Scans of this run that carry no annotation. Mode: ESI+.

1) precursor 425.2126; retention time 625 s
425.215:100 423.230:33 181.067:32 423.191:28 90.948:25 293.124:21 423.263:21 123.019:18 137.033:15 158.943:15 132.964:14 351.041:14 237.097:14 209.060:13 382.958:13 423.160:13 223.078:13 121.035:12 183.045:12 226.936:11 369.100:11 311.039:11

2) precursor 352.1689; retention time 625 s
293.124:100 216.907:74 80.916:66 291.149:50 293.161:45 226.938:44 121.033:37 90.948:36 177.067:36 350.264:36 123.019:34 350.197:28 138.041:28 211.081:27 195.082:25 221.108:25 295.100:24 311.041:24 245.098:24 286.973:24 216.955:23 235.110:23

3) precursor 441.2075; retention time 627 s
439.216:100 123.018:63 295.138:46 177.064:34 325.151:29 255.104:28 221.095:27 132.959:27 296.121:22 124.995:21 355.159:19 400.996:19 98.069:19 438.179:18 137.032:17 212.998:17 250.097:17 267.099:17 329.196:16 195.122:16 237.099:16 306.927:16

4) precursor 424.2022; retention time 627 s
237.094:100 226.941:44 223.077:44 297.117:43 295.141:37 209.061:36 104.965:36 265.093:34 421.223:32 193.101:32 147.057:30 181.064:30 309.154:29 165.035:28 358.938:26 208.079:25 235.121:25 382.962:25 115.049:25 367.174:25 90.949:24 422.258:24

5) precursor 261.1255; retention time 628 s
90.946:100 227.012:41 138.080:32 148.090:32 177.070:32 164.061:30 187.019:29 132.966:27 205.066:27 173.003:26 155.998:24 203.047:23 214.975:23 140.119:22 91.949:21 119.982:21 165.068:21 243.044:21 203.016:20 206.106:20 163.092:20 189.063:17

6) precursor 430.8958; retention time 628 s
226.936:100 158.943:38 429.288:35 90.947:29 428.236:17 429.206:17 279.097:15 294.928:14 390.967:14 137.034:13 237.095:11 371.175:11 175.019:11 251.079:11 238.056:10 156.981:10 343.185:10 208.870:9 249.066:9 127.011:9 277.162:9 281.124:8

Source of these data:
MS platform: maXis
This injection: run type: blank
Study: 20200205 FecalKit LCMS Evaluation
